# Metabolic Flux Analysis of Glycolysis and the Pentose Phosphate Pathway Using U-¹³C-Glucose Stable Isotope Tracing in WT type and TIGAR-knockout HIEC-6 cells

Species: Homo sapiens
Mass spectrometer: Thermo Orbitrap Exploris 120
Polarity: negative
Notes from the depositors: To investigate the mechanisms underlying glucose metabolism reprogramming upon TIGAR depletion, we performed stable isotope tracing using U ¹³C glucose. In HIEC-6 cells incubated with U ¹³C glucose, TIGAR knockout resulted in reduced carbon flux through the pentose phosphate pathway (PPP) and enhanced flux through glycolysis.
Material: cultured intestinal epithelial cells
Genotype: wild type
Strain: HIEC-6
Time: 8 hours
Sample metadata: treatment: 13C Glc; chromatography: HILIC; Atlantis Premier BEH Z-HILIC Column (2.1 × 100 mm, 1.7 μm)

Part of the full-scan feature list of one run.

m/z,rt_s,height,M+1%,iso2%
141.0169,399,5.0e5,-,-
538.8810,399,4.1e5,-,-
598.9021,399,4.0e5,-,-
483.9649,399,2.7e5,33,-
442.0170,399,2.6e5,16,-
504.9432,399,2.1e5,-,-
132.9002,399,4.4e5,-,-
99.9257,399,4.1e5,-,-
137.8919,399,3.4e5,-,-
561.8607,399,3.1e5,19,-
216.8606,399,1.6e5,-,-
117.9287,400,1.4e6,-,-
199.8510,400,1.0e6,-,-
176.8953,400,9.5e5,-,-
200.8512,400,2.3e5,-,-
141.0169,400,7.2e5,-,-
78.9590,400,5.8e5,-,-
316.7790,400,4.4e5,-,-
177.9031,400,3.0e5,-,-
317.7792,400,1.6e5,-,-
135.8948,400,8.8e5,-,-
201.0255,400,4.3e5,18,-
96.9696,401,3.6e5,-,-
114.9342,401,5.9e5,-,-
276.8205,401,4.4e5,-,-
296.8293,402,2.5e5,13,-
117.9287,402,1.5e6,-,-
292.8367,402,3.9e5,-,-
295.8311,403,1.0e6,-,-
190.9859,403,2.3e5,-,-
191.9838,404,5.5e5,-,-
201.0255,404,3.5e5,-,-
141.0169,404,8.9e5,-,-
168.9894,404,3.7e5,-,-
118.9269,405,4.3e5,-,-
192.9114,405,1.1e6,-,-
173.1043,405,3.2e5,-,-
176.8953,406,9.5e5,-,-
141.0169,406,8.7e5,-,-
585.0472,406,6.6e5,12,6
191.9839,406,6.0e5,-,-
579.0270,406,6.9e5,15,-
340.7960,406,1.7e5,-,-
201.0255,406,3.6e5,-,-
131.0826,406,2.9e5,-,-
96.9696,406,3.5e5,-,-
117.9287,407,1.6e6,-,-
132.9002,407,4.1e5,-,-
177.9031,407,3.7e5,-,-
131.0826,408,7.7e5,-,-
176.8953,408,1.4e6,-,-
191.9839,409,6.0e5,-,-
255.1075,409,3.2e5,-,-
131.0826,409,9.9e5,7,-
114.9341,409,9.4e5,-,-
236.9528,409,8.3e5,-,-
177.9031,409,4.2e5,-,-
289.0453,409,2.2e5,-,-
192.9114,410,1.5e6,-,-
99.9257,410,3.7e5,-,-
290.0431,410,3.3e5,-,-
201.0255,410,3.0e5,-,-
141.0169,410,9.7e5,-,-
194.9000,410,1.8e5,-,-
314.9302,410,1.7e5,-,-
99.9257,411,3.8e5,-,-
96.9696,411,3.1e5,-,-
114.9341,411,8.7e5,-,-
168.9894,411,3.5e5,-,-
78.9590,411,3.0e5,-,-
192.9114,412,1.4e6,-,-
141.0169,412,9.3e5,-,-
238.9688,412,2.1e5,-,-
131.0826,412,6.9e5,-,-
117.9287,414,1.7e6,-,-
99.9257,414,3.7e5,-,-
214.8593,414,6.2e5,-,-
199.8510,414,3.0e5,-,-
132.9002,414,3.8e5,-,-
236.9713,415,1.2e6,-,-
141.0169,415,1.0e6,-,-
135.8948,416,8.6e5,-,-
137.8918,416,2.8e5,-,-
214.8593,416,7.8e5,-,-
168.9894,416,3.8e5,-,-
99.9257,417,3.9e5,-,-
134.0473,417,1.9e5,-,-
118.9269,417,4.0e5,-,-
235.9789,417,2.1e5,-,-
276.8205,418,3.3e5,-,-
78.9590,418,2.9e5,-,-
117.9287,418,1.6e6,-,-
158.9391,418,8.9e5,-,-
214.8593,418,8.1e5,-,-
369.9250,418,1.9e5,-,-
191.9839,418,6.6e5,-,-
135.8948,419,9.3e5,-,-
132.9002,419,4.3e5,-,-
99.9257,419,4.1e5,-,-
370.9227,419,2.5e5,-,-
78.9590,419,2.4e5,-,-
141.0169,420,1.0e6,-,-
199.8510,420,4.3e5,-,-
295.8312,420,7.6e5,-,-
191.9839,421,6.0e5,-,-
292.8367,421,2.9e5,21,-
296.8293,421,2.0e5,-,-
218.9583,421,2.1e5,-,-
118.9269,421,4.2e5,-,-
214.8593,421,8.5e5,-,-
145.0982,421,1.9e5,-,-
191.9839,422,6.3e5,-,-
117.9287,423,1.7e6,-,-
176.8953,424,1.3e6,-,-
135.8948,424,8.6e5,-,-
141.0169,424,8.2e5,-,-
191.9839,424,6.0e5,-,-
177.9031,424,3.7e5,-,-
114.9341,424,8.3e5,-,-
99.9257,424,3.9e5,-,-
141.0171,425,8.5e5,-,-
118.9269,425,5.1e5,-,-
270.8887,425,1.7e5,-,-
168.9893,425,3.8e5,-,-
321.0602,425,2.2e5,-,-
154.9474,425,1.8e5,-,-
192.9114,425,1.7e6,-,-
314.9302,425,2.0e5,21,-
135.8948,426,7.8e5,-,-
78.9590,426,2.6e5,-,-
177.9031,426,5.0e5,-,-
236.9528,427,9.5e5,5,4
196.9028,427,7.5e5,-,-
115.9207,427,1.7e5,-,-
114.9341,427,9.3e5,-,-
322.0581,427,5.7e5,-,-
190.9860,427,2.4e5,-,-
191.9843,427,5.5e5,-,-
304.9790,427,5.3e5,-,-
238.9128,427,3.2e5,-,-
177.8953,427,2.3e5,-,-
262.0369,427,2.1e5,17,-
408.1422,427,1.7e5,16,-
284.9196,427,1.7e5,-,-
176.8953,427,1.5e6,-,-
168.9893,427,4.0e5,-,-
100.9336,427,2.2e5,-,-
135.8948,428,8.7e5,-,-
196.9043,428,4.9e5,-,-
99.9257,428,3.9e5,-,-
274.8800,428,2.1e5,-,-
196.9100,428,4.5e5,-,-
194.9011,428,2.9e5,-,-
227.1014,428,2.2e5,-,-
273.8831,428,5.6e5,-,-
158.9391,429,9.7e5,-,-
99.9257,429,4.2e5,-,-
261.0391,429,2.4e5,-,-
118.9269,430,4.6e5,-,-
176.8953,430,1.3e6,-,-
177.9031,430,3.8e5,-,-
191.9839,431,5.7e5,9,-
137.8919,431,3.2e5,11,-
96.9696,431,2.5e5,-,-
114.9341,431,8.4e5,-,-
194.9117,431,2.3e5,-,-
118.9269,432,5.0e5,-,-
168.9894,432,3.9e5,-,-
141.0169,433,8.8e5,-,-
114.9341,433,8.1e5,-,-
168.9893,433,4.2e5,-,-
114.9341,434,8.1e5,-,-
116.9301,434,3.0e5,-,-
199.8510,434,3.5e5,-,-
201.0255,434,2.0e5,-,-
145.0983,436,6.1e5,-,-
135.8948,436,8.7e5,-,-
132.9002,437,3.7e5,-,-
117.9287,437,1.6e6,-,-
191.9839,437,5.6e5,-,-
194.9104,437,2.7e5,-,-
141.0169,438,9.1e5,-,-
96.9696,439,2.0e5,-,-
117.9287,439,1.6e6,-,-
135.8948,439,7.8e5,-,-
199.8510,439,4.0e5,-,-
214.8593,440,7.7e5,-,-
168.9894,440,4.2e5,-,-
99.9257,440,3.6e5,-,-
135.8948,440,8.0e5,-,-
192.9114,441,8.6e5,-,-
132.9002,441,3.7e5,-,-
158.9391,442,9.5e5,-,-
176.8953,442,7.0e5,-,-
117.9287,442,1.5e6,-,-
295.8311,442,8.6e5,-,-
168.9894,442,4.3e5,-,-
78.9590,442,2.4e5,-,-
141.0169,443,9.1e5,-,-
191.9839,443,5.3e5,-,-
117.9287,443,1.5e6,-,-
296.8293,443,2.3e5,-,-
135.8948,444,8.0e5,-,-
114.9341,444,6.6e5,-,-
199.8510,444,3.8e5,-,-
168.9893,445,3.8e5,-,-
214.8593,445,7.7e5,-,-
199.8510,445,3.9e5,-,-
276.8205,445,3.6e5,31,-
340.7960,445,2.7e5,-,-
237.8712,445,2.0e5,-,-
114.9341,446,6.8e5,-,-
338.7953,446,2.0e5,-,-
135.8948,446,8.1e5,-,-
238.8701,446,2.0e5,-,-
214.8593,447,7.6e5,-,-
132.9003,447,3.0e5,-,-
168.9893,447,4.7e5,-,-
223.0283,448,5.2e5,-,-
118.9269,448,3.7e5,-,-
135.8948,448,7.4e5,-,-
334.7976,449,2.0e5,-,-
191.9838,449,5.0e5,-,-
337.7965,450,1.8e5,-,-
234.8722,450,1.7e5,-,-
141.0169,450,9.7e5,-,-
158.9391,450,9.0e5,-,-
192.9117,450,6.8e5,-,-
292.8367,450,3.4e5,-,-
240.8707,450,2.9e5,-,-
316.7791,451,1.6e5,-,-
135.8948,451,7.4e5,-,-
99.9257,451,3.3e5,-,-
141.0169,452,9.5e5,-,-
118.9269,452,4.1e5,-,-
168.9893,452,4.0e5,-,-
117.9287,452,1.4e6,-,-
238.8357,453,2.3e5,-,-
117.9287,453,1.3e6,-,-
214.8593,453,7.2e5,-,-
117.9287,455,1.4e6,-,-
135.8948,455,8.6e5,-,-
118.9269,455,3.7e5,-,-
132.9002,456,4.0e5,-,-
191.9838,456,4.8e5,-,-
135.8948,457,7.7e5,-,-
168.9893,457,3.9e5,6,-
114.9341,457,6.2e5,-,-
141.0169,458,9.9e5,-,-
168.9893,458,4.0e5,5,-
118.9269,458,4.0e5,-,-
117.9287,458,1.4e6,-,-
201.0255,458,1.9e5,-,-
99.9257,458,3.1e5,-,-
114.9341,459,6.7e5,-,-
191.9838,459,5.2e5,-,-
168.9893,459,4.1e5,-,-
158.9391,460,9.3e5,-,-
137.8919,460,2.9e5,-,-
199.8510,460,3.3e5,-,-
135.8948,460,7.6e5,-,-
168.9893,461,4.3e5,-,-
78.9590,461,1.7e5,-,-
233.8671,462,2.5e5,-,-
118.9269,462,3.4e5,-,-
177.9031,462,1.8e5,-,-
191.9838,463,4.9e5,-,-
135.8948,463,7.7e5,-,-
214.8593,463,6.4e5,-,-
117.9287,464,1.4e6,-,-
141.0169,464,9.4e5,-,-
191.9838,464,4.8e5,-,-
168.9894,464,4.1e5,-,-
99.9257,465,3.4e5,-,-
73.0295,465,1.8e5,-,-
201.0255,466,2.1e5,-,-
117.9287,466,1.4e6,-,-
99.9257,466,3.1e5,-,-
135.8948,467,7.4e5,-,-
211.9292,467,2.3e5,-,-
114.9342,467,5.7e5,-,-
168.9893,468,4.2e5,-,-
78.9590,468,1.6e5,-,-
117.9287,469,1.4e6,-,-
135.8948,470,7.0e5,-,-
168.9893,471,4.0e5,-,-
141.0169,471,1.0e6,-,-
117.9287,472,1.4e6,-,-
141.0170,472,8.0e5,-,-
214.8593,472,5.8e5,-,-
99.9257,472,3.1e5,-,-
191.9838,472,4.4e5,-,-
132.9002,472,3.7e5,-,-
114.9341,473,6.0e5,-,-
137.8918,473,2.7e5,-,-
168.9893,473,4.3e5,-,-
158.9391,474,8.3e5,-,-
116.9300,474,2.8e5,-,-
117.9287,474,1.4e6,-,-
141.0171,475,8.6e5,-,-
114.9341,476,6.2e5,-,-
116.9725,476,2.8e5,-,-
192.9117,476,4.8e5,-,-
117.9287,477,1.4e6,-,-
191.9838,477,4.2e5,-,-
99.9257,479,3.0e5,-,-
168.9894,479,4.4e5,-,-
118.9269,479,3.6e5,6,-
117.9287,480,1.3e6,-,-
135.8948,480,7.5e5,-,-
191.9838,480,4.3e5,-,-
137.8919,482,2.5e5,-,-
99.9257,482,3.0e5,-,-
118.9269,483,3.4e5,-,-
191.9839,483,4.2e5,-,-
114.9342,483,5.8e5,-,-
168.9894,484,4.7e5,-,-
73.0295,485,1.6e5,-,-
117.9287,485,1.3e6,-,-
158.9391,485,9.6e5,-,-
141.0169,485,9.4e5,-,-
135.8948,485,7.6e5,-,-
201.0259,485,1.6e5,-,-
223.0284,486,7.1e5,-,-
137.8918,486,2.6e5,-,-
168.9894,487,4.4e5,-,-
99.9257,487,2.8e5,-,-
99.9257,488,2.6e5,-,-
192.9117,488,4.2e5,-,-
137.8918,488,2.3e5,-,-
141.0169,489,8.7e5,-,-
168.9893,489,4.5e5,-,-
191.9838,489,4.1e5,-,-
137.8919,489,2.5e5,-,-
114.9493,490,1.6e5,-,-
168.9894,490,4.5e5,-,-
135.8948,490,6.8e5,-,-
118.9269,490,3.2e5,5,-
99.9257,490,2.7e5,-,-
117.9287,491,1.2e6,-,-
135.8948,492,6.3e5,-,-
114.9342,493,5.1e5,-,-
168.9894,493,4.5e5,-,-
191.9838,493,3.7e5,-,-
135.8948,495,6.8e5,-,-
199.8510,495,2.3e5,-,-
117.9287,495,1.2e6,-,-
141.0169,495,9.6e5,-,-
99.9257,495,2.8e5,-,-
168.9894,495,4.6e5,-,-
118.9269,496,3.2e5,-,-
137.8918,497,2.3e5,-,-
73.0295,497,1.7e5,-,-
176.8953,498,3.7e5,-,-
168.9894,498,4.8e5,-,-
137.8918,499,2.4e5,-,-
118.9269,500,3.1e5,-,-
141.0169,501,8.3e5,-,-
117.9287,502,1.1e6,-,-
191.9838,502,3.2e5,-,-
137.8918,502,2.5e5,-,-
117.9287,503,1.2e6,-,-
118.9269,503,3.1e5,-,-
92.9280,503,1.6e5,-,-
141.0170,504,8.3e5,-,-
114.9341,504,5.7e5,-,-
191.9838,504,3.2e5,-,-
199.8510,504,1.9e5,-,-
141.0169,504,8.0e5,-,-
135.8948,505,7.3e5,-,-
191.9838,505,3.4e5,-,-
141.0169,507,8.1e5,-,-
137.8918,507,2.7e5,-,-
117.9287,508,1.1e6,-,-
163.8403,508,1.7e5,-,-
117.9287,508,1.2e6,-,-
168.9894,509,5.0e5,-,-
98.9490,509,1.7e5,-,-
158.9393,509,6.7e5,-,-
137.8918,510,2.5e5,-,-
114.9341,512,5.4e5,-,-
118.9269,512,3.4e5,-,-
163.8403,513,1.9e5,-,-
137.8919,514,2.8e5,7,-
98.9490,514,1.7e5,-,-
141.0169,515,7.6e5,-,-
119.9470,516,1.6e5,-,-
99.9257,516,2.4e5,-,-
165.8373,516,2.1e5,-,-
73.0295,516,1.8e5,-,-
117.9287,517,1.2e6,-,-
141.0169,517,7.8e5,-,-
163.8403,517,2.0e5,-,-
135.8949,517,6.2e5,-,-
168.9894,518,5.5e5,-,-
73.0295,518,1.7e5,-,-
176.8953,518,2.4e5,-,-
163.8403,518,2.0e5,-,-
158.9392,519,8.2e5,-,-
116.9725,519,2.7e5,-,-
